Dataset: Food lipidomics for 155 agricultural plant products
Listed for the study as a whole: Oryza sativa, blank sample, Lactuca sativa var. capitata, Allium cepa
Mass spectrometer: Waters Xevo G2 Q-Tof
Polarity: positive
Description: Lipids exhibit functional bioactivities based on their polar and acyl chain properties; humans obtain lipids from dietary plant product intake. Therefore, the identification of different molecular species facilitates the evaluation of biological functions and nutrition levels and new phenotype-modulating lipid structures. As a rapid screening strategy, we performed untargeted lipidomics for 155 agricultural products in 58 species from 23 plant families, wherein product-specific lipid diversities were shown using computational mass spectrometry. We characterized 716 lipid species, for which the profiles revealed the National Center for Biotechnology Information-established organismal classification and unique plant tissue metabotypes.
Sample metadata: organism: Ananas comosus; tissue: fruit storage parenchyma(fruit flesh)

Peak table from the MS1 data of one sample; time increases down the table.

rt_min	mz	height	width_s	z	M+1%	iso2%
1.43	128.107	2.8e2	3	-	-	-
1.43	155.977	3.0e2	6	-	-	-
1.43	111.090	3.0e2	3	-	-	-
1.45	313.269	4.2e2	1	-	-	-
1.47	129.103	4.4e2	2	-	-	-
1.48	300.291	4.7e2	7	-	-	-
1.50	190.961	5.6e2	5	-	-	-
1.50	391.283	3.3e2	5	-	-	-
1.55	391.281	3.4e2	4	-	-	-
1.56	111.094	3.5e2	4	-	-	-
1.56	182.984	3.2e2	3	-	-	-
1.58	223.059	6.1e2	4	-	-	-
1.58	389.110	5.8e2	5	-	-	-
1.58	223.063	6.0e2	4	-	-	-
1.58	129.107	3.2e2	3	-	-	-
1.59	144.982	4.7e2	3	-	-	-
1.60	227.204	5.4e2	1	-	-	-
1.60	191.094	3.7e2	3	-	-	-
1.60	171.150	9.2e2	11	-	-	-
1.62	301.217	4.6e2	5	-	-	-
1.62	227.197	2.7e2	3	-	-	-
1.63	199.174	4.2e2	3	-	-	-
1.63	129.105	3.2e2	2	-	-	-
1.63	114.093	4.3e2	1	-	-	-
1.63	171.153	5.9e2	3	-	-	-
1.64	213.185	5.5e2	2	-	-	-
1.65	188.959	9.5e2	11	-	-	-
1.65	125.109	2.7e2	3	-	-	-
1.68	169.133	4.5e2	1	-	-	-
1.69	190.959	9.5e2	9	-	-	-
1.70	144.978	4.7e2	2	-	-	-
1.70	644.478	3.2e2	2	-	-	-
1.70	284.291	4.7e2	2	-	-	-
1.70	688.527	2.7e2	3	-	-	-
1.70	147.930	7.7e2	4	-	-	-
1.71	182.988	3.1e2	2	-	-	-
1.71	344.311	2.8e2	2	-	-	-
1.71	284.296	4.0e2	3	-	-	-
1.71	170.121	3.8e2	2	-	-	-
1.72	188.956	4.6e2	3	-	-	-
1.72	185.123	4.4e2	2	-	-	-
1.74	538.352	5.0e2	3	-	-	-
1.74	303.306	9.8e2	1	-	-	-
1.74	327.336	3.2e2	2	-	-	-
1.75	171.135	2.9e2	3	-	-	-
1.76	333.316	5.5e2	3	-	-	-
1.76	179.066	4.0e2	2	-	-	-
1.76	206.156	3.2e2	2	-	-	-
1.77	149.025	5.5e2	5	-	-	-
1.78	547.339	5.5e2	3	-	-	-
1.79	512.414	7.1e2	3	-	-	-
1.79	574.366	5.7e2	4	-	-	-
1.80	129.103	4.0e2	2	-	-	-
1.80	399.359	5.4e2	3	-	-	-
1.80	274.152	2.6e2	2	-	-	-
1.82	228.232	8.7e2	3	-	-	-
1.82	509.270	4.0e2	3	-	-	-
1.82	169.135	3.5e2	3	-	-	-
1.82	620.409	5.2e2	3	-	-	-
1.82	118.089	4.2e2	2	-	-	-
1.83	468.407	4.3e2	3	-	-	-
1.84	170.129	5.7e2	2	-	-	-
1.85	155.110	6.1e2	2	-	-	-
1.85	425.361	2.9e2	3	-	-	-
1.85	188.960	7.4e2	8	-	-	-
1.86	190.960	7.8e2	10	-	-	-
1.87	171.151	8.0e2	7	-	-	-
1.87	199.172	5.4e2	4	-	-	-
1.87	141.090	4.6e2	2	-	-	-
1.87	182.985	2.8e2	2	-	-	-
1.88	190.957	6.8e2	3	-	-	-
1.88	301.220	3.3e2	4	-	-	-
1.88	504.336	3.8e2	2	-	-	-
1.88	111.086	3.6e2	2	-	-	-
1.88	342.262	3.1e2	2	-	-	-
1.89	281.242	3.9e2	2	-	-	-
1.90	199.174	5.9e2	4	-	-	-
1.90	199.169	4.2e2	5	-	-	-
1.91	125.107	3.3e2	3	-	-	-
1.91	149.026	6.8e2	3	-	-	-
1.91	301.214	3.1e2	2	-	-	-
1.91	496.331	6.9e2	1	-	-	-
1.91	496.347	5.9e2	4	-	-	-
1.91	345.317	4.4e2	2	-	-	-
1.92	139.047	2.9e2	3	-	-	-
1.92	281.246	2.8e2	4	-	-	-
1.93	118.087	3.1e2	2	-	-	-
1.94	169.138	2.9e2	1	-	-	-
1.94	344.312	8.8e2	2	-	-	-
1.94	111.092	3.7e2	3	-	-	-
1.95	454.296	4.1e2	2	-	-	-
1.95	300.290	2.9e2	2	-	-	-
1.96	149.024	4.2e2	2	-	-	-
1.96	391.287	2.9e2	2	-	-	-
1.96	171.150	6.9e2	4	-	-	-
1.96	319.279	6.5e2	2	1	20	-
1.97	111.087	4.2e2	2	-	-	-
1.98	169.138	3.0e2	2	-	-	-
1.98	118.088	4.2e2	3	-	-	-
1.99	285.224	3.5e2	2	-	-	-
1.99	172.157	3.2e2	2	-	-	-
1.99	300.295	2.7e2	2	-	-	-
2.00	353.270	3.6e2	1	-	-	-
2.00	275.258	5.1e2	4	-	-	-
2.01	188.958	9.9e2	3	-	-	-
2.01	289.250	3.6e2	2	-	-	-
2.01	177.059	3.0e2	2	-	-	-
2.01	129.103	3.9e2	8	-	-	-
2.02	171.145	6.6e2	4	-	-	-
2.02	289.274	2.8e2	2	-	-	-
2.02	523.346	3.7e2	4	-	-	-
2.02	255.228	3.6e2	2	-	-	-
2.03	389.269	3.2e2	3	-	-	-
2.03	171.153	6.4e2	4	-	-	-
2.04	215.019	3.8e2	2	-	-	-
2.04	217.104	3.4e2	3	-	-	-
2.05	149.023	6.0e2	4	-	-	-
2.05	301.221	4.9e2	2	-	-	-
2.06	207.163	3.5e2	2	-	-	-
2.07	169.126	6.4e2	2	-	-	-
2.07	167.033	2.8e2	2	-	-	-
2.09	445.122	9.7e2	4	-	-	-
2.09	337.335	6.8e2	2	-	-	-
2.09	107.074	4.1e2	2	-	-	-
2.10	170.129	7.3e2	8	-	-	-
2.10	183.152	4.2e2	1	-	-	-
2.10	331.281	4.1e2	2	-	-	-
2.10	223.063	6.7e2	4	-	-	-
2.10	191.095	4.1e2	3	-	-	-
2.11	446.122	4.8e2	2	-	-	-
2.11	373.088	3.7e2	2	-	-	-
2.11	149.024	5.2e2	15	-	-	-
2.11	191.090	4.6e2	3	-	-	-
2.12	255.232	4.8e2	3	-	-	-
2.12	179.070	3.4e2	8	-	-	-
2.12	188.956	9.4e2	7	-	-	-
2.13	188.964	5.4e2	3	-	-	-
2.13	199.170	4.1e2	8	-	-	-
2.14	357.300	6.2e2	2	-	-	-
2.15	311.162	4.4e2	3	-	-	-
2.17	149.934	7.2e2	6	-	-	-
2.17	691.247	6.1e2	4	-	-	-
2.19	624.449	8.9e2	3	-	-	-
2.19	384.316	4.1e2	3	-	-	-
2.20	184.073	1.0e3	4	-	-	-
2.20	300.290	5.8e2	4	-	-	-
2.20	567.292	4.8e2	6	-	-	-
2.22	301.209	4.3e2	4	-	-	-
2.23	588.372	5.3e2	3	-	-	-
2.24	190.958	9.2e2	2	-	-	-
2.25	619.429	5.4e2	4	-	-	-
2.25	566.262	2.9e2	4	-	-	-
2.28	144.985	3.5e2	6	-	-	-
2.29	302.236	7.0e2	4	-	-	-
2.29	300.293	5.1e2	6	-	-	-
2.29	111.094	5.0e2	9	-	-	-
2.29	374.328	4.6e2	5	-	-	-
2.29	260.195	3.6e2	3	-	-	-
2.32	352.322	4.0e2	5	-	-	-
2.33	170.129	4.6e2	5	-	-	-
2.34	169.137	6.1e2	3	-	-	-
2.35	678.457	3.2e2	5	-	-	-
2.36	391.277	3.4e2	3	-	-	-
2.37	300.290	5.5e2	3	-	-	-
2.37	169.131	3.7e2	4	-	-	-
2.37	257.257	3.8e2	2	-	-	-
2.37	149.021	3.3e2	3	-	-	-
2.38	190.960	7.8e2	7	-	-	-
2.38	279.151	2.9e2	4	-	-	-
2.38	118.084	2.7e2	9	-	-	-
2.39	301.226	3.0e2	2	-	-	-
2.39	129.103	3.0e2	9	-	-	-
2.40	228.197	3.3e2	2	-	-	-
2.41	618.423	8.7e2	2	1	51	-
2.41	199.170	4.9e2	4	-	-	-
2.41	300.285	3.5e2	4	-	-	-
2.41	391.345	3.4e2	3	-	-	-
2.43	277.255	5.0e2	3	-	-	-
2.43	149.024	4.5e2	5	-	-	-
2.43	295.274	3.2e2	2	-	-	-
2.43	283.265	3.0e2	2	-	-	-
2.44	372.102	9.4e2	2	-	-	-
2.44	171.145	5.1e2	2	-	-	-
2.44	403.278	4.4e2	1	-	-	-
2.44	373.101	4.4e2	3	-	-	-
2.44	125.107	3.4e2	2	-	-	-
2.45	321.274	4.2e2	2	-	-	-
2.45	111.093	3.4e2	3	-	-	-
2.45	336.325	3.2e2	2	-	-	-
2.45	190.956	1.0e3	3	-	-	-
2.45	171.155	4.9e2	2	-	-	-
2.46	354.338	5.2e2	3	-	-	-
2.46	285.223	4.7e2	2	-	-	-
2.46	199.168	4.1e2	3	-	-	-
2.47	188.962	4.8e2	1	-	-	-
2.47	379.286	3.4e2	2	-	-	-
2.47	580.386	2.8e2	2	-	-	-
2.48	331.280	8.5e2	3	-	-	-
2.48	169.135	4.3e2	5	-	-	-
2.48	155.108	3.5e2	2	-	-	-
